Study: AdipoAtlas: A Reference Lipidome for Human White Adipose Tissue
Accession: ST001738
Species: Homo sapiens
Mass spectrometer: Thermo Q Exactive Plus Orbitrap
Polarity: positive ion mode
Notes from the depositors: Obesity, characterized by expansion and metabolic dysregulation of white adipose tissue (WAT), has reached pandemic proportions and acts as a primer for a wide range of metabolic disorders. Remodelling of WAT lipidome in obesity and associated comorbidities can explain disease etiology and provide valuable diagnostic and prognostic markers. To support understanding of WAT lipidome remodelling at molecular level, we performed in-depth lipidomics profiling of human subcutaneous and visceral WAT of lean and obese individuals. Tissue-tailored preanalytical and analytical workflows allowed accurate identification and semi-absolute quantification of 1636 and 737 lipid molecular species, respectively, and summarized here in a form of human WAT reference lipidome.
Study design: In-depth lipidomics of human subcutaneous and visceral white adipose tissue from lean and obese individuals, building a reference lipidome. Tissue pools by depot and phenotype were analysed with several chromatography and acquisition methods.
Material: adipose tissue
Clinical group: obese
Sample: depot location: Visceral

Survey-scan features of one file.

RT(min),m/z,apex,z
0.51,338.244,4.0e6,-
0.51,293.259,3.9e6,-
0.51,268.227,3.9e6,-
0.51,320.233,3.9e6,-
0.51,277.202,3.9e6,-
0.51,258.206,3.8e6,-
0.51,192.149,3.8e6,-
0.51,174.149,3.8e6,-
0.51,276.207,3.8e6,-
0.51,334.249,3.8e6,-
0.51,325.249,3.8e6,-
0.51,165.139,3.8e6,-
0.51,307.238,3.8e6,-
0.51,321.254,3.7e6,-
0.51,284.258,3.7e6,-
0.51,338.280,3.7e6,-
0.51,228.232,3.7e6,-
0.51,245.186,3.7e6,-
0.51,295.274,3.7e6,-
0.51,348.264,3.7e6,-
0.51,282.243,3.7e6,-
0.51,321.228,3.7e6,-
0.51,193.134,3.6e6,-
0.51,263.212,3.6e6,-
0.51,217.155,3.6e6,-
0.51,178.134,3.6e6,-
0.51,231.170,3.6e6,-
0.51,164.118,3.6e6,-
0.51,194.154,3.5e6,-
0.51,313.248,3.5e6,-
0.51,308.269,3.5e6,-
0.51,139.087,3.5e6,-
0.51,201.196,3.5e6,-
0.51,324.228,3.5e6,-
0.51,310.212,3.5e6,-
0.51,337.285,3.5e6,-
0.51,284.233,3.5e6,-
0.51,320.270,3.4e6,-
0.51,298.238,3.4e6,-
0.51,339.264,3.4e6,-
0.51,266.211,3.4e6,-
0.51,307.274,3.4e6,-
0.51,350.280,3.3e6,-
0.51,325.285,3.3e6,-
0.51,364.296,3.3e6,-
0.51,290.223,3.3e6,-
0.51,194.129,3.3e6,-
0.51,237.232,3.3e6,-
0.51,312.228,3.2e6,-
0.51,291.218,3.2e6,-
0.51,189.160,3.2e6,-
0.51,277.227,3.2e6,-
0.51,296.295,3.2e6,-
0.51,295.202,3.1e6,-
0.51,307.213,3.1e6,-
0.51,280.263,3.1e6,-
0.51,326.244,3.1e6,-
0.51,168.175,3.1e6,-
0.51,234.196,3.1e6,-
0.51,298.212,3.1e6,-
0.51,323.233,3.1e6,-
0.51,296.258,3.0e6,-
0.51,309.290,3.0e6,-
0.51,229.155,3.0e6,-
0.51,366.275,3.0e6,-
0.51,168.113,3.0e6,-
0.51,239.248,2.9e6,-
0.51,285.253,2.9e6,-
0.51,152.107,2.9e6,-
0.51,304.238,2.9e6,-
0.51,223.155,2.9e6,-
0.51,309.217,2.9e6,-
0.51,334.285,2.8e6,-
0.51,336.228,2.8e6,-
0.51,193.170,2.8e6,-
0.51,279.218,2.8e6,-
0.51,141.127,2.8e6,-
0.51,291.243,2.8e6,-
0.51,298.249,2.8e6,-
0.51,251.248,2.8e6,-
0.51,341.280,2.8e6,-
0.51,335.269,2.8e6,-
0.51,349.260,2.8e6,-
0.51,327.264,2.7e6,-
0.51,196.206,2.7e6,-
0.51,293.233,2.7e6,-
0.51,295.213,2.7e6,-
0.51,298.274,2.7e6,-
0.51,337.248,2.7e6,-
0.51,323.244,2.7e6,-
0.51,305.234,2.6e6,-
0.51,273.217,2.6e6,-
0.51,319.249,2.6e6,-
0.51,339.301,2.6e6,-
0.51,350.244,2.6e6,-
0.51,299.269,2.6e6,-
0.51,333.228,2.5e6,-
0.51,255.170,2.5e6,-
0.51,312.253,2.5e6,-
0.51,221.201,2.5e6,-
0.51,215.212,2.5e6,-
0.51,180.113,2.5e6,-
0.51,309.228,2.5e6,-
0.51,293.197,2.5e6,-
0.51,319.213,2.5e6,-
0.51,202.180,2.5e6,-
0.51,213.232,2.5e6,-
0.51,250.155,2.5e6,-
0.51,322.212,2.5e6,-
0.51,296.197,2.5e6,-
0.51,155.143,2.4e6,-
0.51,363.275,2.4e6,-
0.51,340.259,2.4e6,-
0.51,209.128,2.4e6,-
0.51,335.244,2.4e6,-
0.51,380.291,2.4e6,-
0.51,353.280,2.4e6,-
0.51,180.175,2.4e6,-
0.51,318.254,2.4e6,-
0.51,166.123,2.4e6,-
0.51,289.202,2.4e6,-
0.51,361.260,2.4e6,-
0.51,214.155,2.4e6,-
0.51,284.197,2.4e6,-
0.51,307.249,2.4e6,-
0.51,322.285,2.4e6,-
0.51,216.196,2.4e6,-
0.51,323.306,2.4e6,-
0.51,242.248,2.3e6,-
0.51,364.259,2.3e6,-
0.51,378.311,2.3e6,-
0.51,332.270,2.3e6,-
0.51,183.113,2.3e6,-
0.51,362.280,2.3e6,-
0.51,378.275,2.3e6,-
0.51,348.301,2.2e6,-
0.51,351.300,2.2e6,-
0.51,281.197,2.2e6,-
0.51,153.127,2.1e6,-
0.51,188.164,2.1e6,-
0.51,337.260,2.1e6,-
0.51,392.327,2.1e6,-
0.51,352.296,2.1e6,-
0.51,347.244,2.1e6,-
0.51,349.285,2.1e6,-
0.51,332.233,2.0e6,-
0.51,376.296,2.0e6,-
0.51,279.181,2.0e6,-
0.51,392.291,2.0e6,-
0.52,115.123,4.7e7,-
0.52,129.139,3.9e7,-
0.52,114.092,2.5e7,-
0.52,142.123,2.2e7,-
0.52,128.107,1.6e7,-
0.52,125.108,1.5e7,-
0.52,116.107,1.4e7,-
0.52,145.097,1.4e7,-
0.52,159.113,1.3e7,-
0.52,143.118,1.2e7,-
0.52,127.123,1.0e7,-
0.52,131.118,9.5e6,-
0.52,156.175,9.5e6,-
0.52,130.123,8.9e6,-
0.52,140.118,8.1e6,-
0.52,145.134,7.3e6,-
0.52,166.134,6.2e6,-
0.52,159.149,5.9e6,-
0.52,152.118,5.3e6,-
0.52,117.103,4.7e6,-
0.52,127.087,3.9e6,-
0.52,207.161,2.0e6,-
0.57,158.027,1.4e7,1
0.57,141.000,5.0e6,-
0.59,100.076,1.3e7,-
0.68,103.956,5.1e6,-
0.69,144.982,2.5e7,-
0.73,144.982,2.5e7,1
0.76,105.954,2.4e6,-
0.76,158.027,1.3e7,-
0.78,146.980,1.2e7,-
0.83,118.065,2.1e6,-
0.88,103.956,4.8e6,-
0.91,144.982,2.5e7,-
0.92,103.956,5.2e6,-
0.99,158.027,1.4e7,1
1.00,130.159,3.2e6,1
1.01,151.096,5.9e6,-
1.01,146.980,8.5e6,-
1.02,195.123,8.8e6,1
1.02,151.097,8.1e6,-
1.02,173.078,3.7e6,1
1.07,146.980,1.0e7,-
1.07,157.084,2.1e6,1
1.11,114.092,5.0e6,1
1.12,144.982,2.2e7,-
1.12,146.980,1.0e7,-
1.12,151.097,6.8e6,1
1.14,207.159,6.2e7,1
1.14,133.086,2.1e6,1
1.14,224.186,1.8e7,1
